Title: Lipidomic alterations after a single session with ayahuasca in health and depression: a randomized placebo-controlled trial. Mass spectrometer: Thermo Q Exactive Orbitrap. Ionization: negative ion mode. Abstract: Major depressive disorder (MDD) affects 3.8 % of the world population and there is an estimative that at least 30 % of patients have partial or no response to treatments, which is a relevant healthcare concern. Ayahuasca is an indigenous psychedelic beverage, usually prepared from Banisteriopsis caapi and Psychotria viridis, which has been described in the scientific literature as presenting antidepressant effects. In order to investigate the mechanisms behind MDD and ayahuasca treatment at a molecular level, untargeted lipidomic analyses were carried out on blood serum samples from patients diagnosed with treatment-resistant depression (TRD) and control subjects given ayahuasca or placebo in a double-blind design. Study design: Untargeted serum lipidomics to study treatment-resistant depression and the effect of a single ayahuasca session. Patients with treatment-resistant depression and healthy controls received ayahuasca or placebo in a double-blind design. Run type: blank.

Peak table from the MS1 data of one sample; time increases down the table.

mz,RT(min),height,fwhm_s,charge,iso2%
209.004,1.92,2.3e5,7,-,-
496.890,1.92,1.7e5,8,-,-
316.924,1.92,1.6e5,99,-,-
194.940,1.92,1.5e5,22,-,-
403.000,1.92,1.3e5,7,-,-
345.015,1.92,1.3e5,4,-,-
229.108,1.92,7.5e4,42,-,-
418.912,1.93,2.7e5,8,-,-
144.028,1.93,2.2e5,5,-,-
500.916,1.93,1.4e5,6,-,-
556.857,1.93,1.3e5,7,-,-
396.876,1.93,1.3e5,16,-,-
440.949,1.93,1.2e5,7,-,-
142.910,1.93,1.1e5,16,-,-
474.908,1.93,7.6e4,40,-,-
148.970,1.94,3.0e5,280,-,-
381.210,1.94,1.0e5,4,-,-
142.012,1.94,8.8e4,78,-,-
374.920,1.94,7.1e4,18,-,-
118.041,1.95,1.0e5,53,-,-
125.900,1.97,9.0e4,19,-,-
146.972,1.99,1.3e5,10,-,-
275.971,2.00,8.4e4,8,-,-
314.873,2.02,1.1e5,125,-,-
172.965,2.03,9.1e4,11,-,-
247.170,2.03,8.6e4,7,-,-
140.913,2.04,1.3e5,67,-,-
146.960,2.05,1.3e5,14,-,-
431.228,2.05,6.5e4,27,-,-
172.950,2.07,8.6e4,4,-,-
801.476,2.08,2.6e5,5,1,-
339.290,2.08,7.9e4,84,-,-
183.005,2.08,7.5e4,95,-,-
144.028,2.12,1.2e5,14,-,-
214.968,2.12,7.4e4,96,-,-
113.024,2.12,6.7e4,10,-,-
141.011,2.15,2.8e5,10,-,-
245.103,2.16,6.9e4,30,-,-
172.966,2.18,9.5e4,6,-,-
474.908,2.18,6.6e4,12,-,-
147.014,2.19,6.9e4,5,-,-
139.023,2.19,6.8e4,21,-,-
258.916,2.19,6.7e4,22,-,-
279.918,2.21,1.2e5,6,-,-
452.294,2.21,8.2e4,22,-,-
172.965,2.24,9.6e4,4,-,-
154.941,2.24,6.6e4,30,-,-
456.843,2.25,8.2e4,29,-,-
172.950,2.26,8.3e4,33,-,-
396.146,2.26,7.3e4,23,-,-
225.113,2.26,7.1e4,32,-,-
146.972,2.29,1.3e5,19,-,-
172.965,2.29,8.4e4,14,-,-
416.884,2.29,7.3e4,39,-,-
144.028,2.31,1.1e5,19,-,-
175.954,2.31,6.6e4,36,-,-
141.011,2.34,3.0e5,20,-,-
172.950,2.34,8.4e4,5,-,-
357.192,2.35,7.5e4,76,-,-
215.165,2.35,6.5e4,7,-,-
217.108,2.36,7.6e4,35,-,-
351.221,2.39,6.6e4,14,-,-
654.808,2.40,1.0e5,44,-,-
218.999,2.41,7.1e4,10,-,-
412.824,2.41,6.9e4,35,-,-
141.011,2.44,3.0e5,12,-,-
319.034,2.44,6.5e4,36,-,-
283.191,2.45,6.6e4,26,-,-
146.959,2.50,1.5e5,7,-,-
360.879,2.50,6.8e4,39,-,-
172.950,2.51,8.8e4,10,-,-
125.900,2.54,7.8e4,13,-,-
140.973,2.56,1.5e5,15,-,-
146.918,2.57,6.8e4,31,-,-
171.066,2.58,9.0e4,16,-,-
295.888,2.58,6.4e4,48,-,-
452.873,2.60,9.4e4,67,-,-
259.119,2.60,6.7e4,11,-,-
426.853,2.61,6.5e4,4,-,-
467.286,2.62,1.1e5,74,-,-
330.956,2.65,1.7e5,60,-,-
470.828,2.65,8.5e4,70,-,-
394.902,2.65,8.2e4,10,-,-
147.013,2.65,7.1e4,26,-,-
122.025,2.65,6.4e4,34,-,-
312.899,2.66,3.1e5,142,-,-
448.846,2.66,1.5e5,52,-,-
359.171,2.66,9.9e4,149,-,-
172.965,2.66,9.1e4,11,-,-
245.103,2.68,8.0e4,50,-,-
251.148,2.68,7.9e4,75,-,-
172.950,2.70,8.9e4,29,-,-
165.019,2.70,7.4e4,73,-,-
172.965,2.72,8.7e4,9,-,-
430.835,2.73,2.3e5,83,-,-
146.971,2.73,1.1e5,18,-,-
274.879,2.73,9.1e4,62,-,-
205.160,2.75,2.8e5,5,-,-
396.146,2.75,6.8e4,7,-,-
249.150,2.75,6.5e4,13,-,-
572.805,2.76,1.6e5,48,-,-
436.858,2.76,1.1e5,26,-,-
136.936,2.77,7.2e4,49,-,-
389.182,2.77,7.2e4,13,-,-
146.972,2.78,1.4e5,35,-,-
111.020,2.78,7.4e4,10,-,-
294.888,2.80,2.9e5,95,-,-
352.857,2.80,8.9e4,77,-,-
141.011,2.82,3.0e5,22,-,-
294.942,2.82,8.9e4,67,-,-
155.108,2.82,7.3e4,129,-,-
345.155,2.82,7.2e4,95,-,-
140.972,2.83,1.4e5,48,-,-
431.835,2.86,8.1e4,63,-,-
172.966,2.86,7.8e4,3,-,-
116.080,2.86,7.4e4,53,-,-
139.007,2.86,7.2e4,16,-,-
508.812,2.88,1.6e5,67,-,-
231.087,2.88,6.9e4,68,-,-
146.960,2.89,1.3e5,26,-,-
211.931,2.89,1.1e5,25,-,-
117.019,2.89,8.8e4,65,-,-
367.886,2.89,7.9e4,75,-,-
231.943,2.89,6.4e4,42,-,-
141.011,2.91,2.8e5,32,-,-
230.028,2.91,7.4e4,37,-,-
140.974,2.92,8.4e4,6,-,-
494.828,2.93,1.2e5,51,-,-
243.160,2.93,7.5e4,65,-,-
573.805,2.93,7.5e4,73,-,-
237.950,2.94,1.3e5,73,-,-
139.023,2.94,6.5e4,9,-,-
141.026,2.94,6.5e4,26,-,-
334.938,2.96,7.1e4,15,-,-
285.207,2.97,6.6e4,25,-,-
279.918,2.98,3.2e5,5,-,-
493.338,2.98,7.1e4,53,-,-
512.838,3.01,1.4e5,72,1,-
131.035,3.01,7.7e4,21,-,-
350.850,3.02,8.0e4,67,-,-
357.192,3.02,6.8e4,19,-,-
412.824,3.03,7.4e4,26,-,-
389.182,3.03,6.9e4,11,-,-
172.965,3.04,8.2e4,8,-,-
290.883,3.04,7.4e4,76,-,-
258.916,3.07,7.2e4,7,-,-
235.921,3.08,9.2e4,62,-,-
146.918,3.08,7.3e4,47,-,-
145.087,3.08,7.0e4,29,-,-
432.832,3.08,6.8e4,47,-,-
442.866,3.09,2.1e5,44,-,-
234.929,3.09,1.3e5,29,-,-
169.123,3.09,6.7e4,16,-,-
146.960,3.10,1.4e5,14,-,-
550.769,3.10,7.4e4,66,-,-
295.920,3.12,2.4e5,123,-,-
165.041,3.12,8.8e4,37,-,-
225.113,3.13,6.9e4,41,-,-
337.142,3.14,2.4e5,5,-,-
347.171,3.15,2.3e5,7,-,-
339.139,3.15,1.0e5,4,-,-
393.904,3.17,2.0e5,139,1,-
241.181,3.18,8.9e4,45,-,-
147.013,3.18,7.1e4,30,-,-
817.579,3.18,7.0e4,7,-,-
141.026,3.18,6.7e4,15,-,-
270.935,3.18,6.4e4,24,-,-
1029.612,3.19,1.0e5,4,-,-
231.087,3.20,7.1e4,7,-,-
141.062,3.21,1.4e5,15,-,-
547.862,3.21,1.2e5,76,-,-
172.106,3.21,7.1e4,13,-,-
285.207,3.21,6.5e4,4,-,-
216.989,3.23,1.8e5,8,-,-
146.972,3.23,1.5e5,24,-,-
509.812,3.23,8.7e4,18,1,-
375.166,3.23,7.5e4,9,-,-
329.160,3.23,6.5e4,11,-,-
113.024,3.23,6.5e4,7,-,-
253.144,3.23,6.4e4,23,-,-
117.056,3.24,7.7e4,57,-,-
280.236,3.24,7.5e4,10,-,-
331.176,3.24,7.2e4,6,-,-
337.236,3.24,7.2e4,10,-,-
366.993,3.25,1.9e5,19,-,-
343.176,3.25,9.1e4,10,-,-
175.097,3.25,7.7e4,35,-,-
434.932,3.26,1.6e5,16,-,-
364.928,3.26,1.4e5,16,-,-
301.011,3.26,1.2e5,59,-,-
290.169,3.26,8.4e4,10,-,-
376.944,3.26,8.3e4,80,-,-
167.071,3.26,7.2e4,10,-,-
271.926,3.26,7.1e4,10,-,-
696.987,3.26,7.1e4,6,-,-
231.943,3.26,6.5e4,7,-,-
494.898,3.26,6.5e4,6,-,-
390.914,3.28,2.5e5,34,-,-
146.960,3.28,1.4e5,12,-,-
149.061,3.28,7.0e4,60,-,-
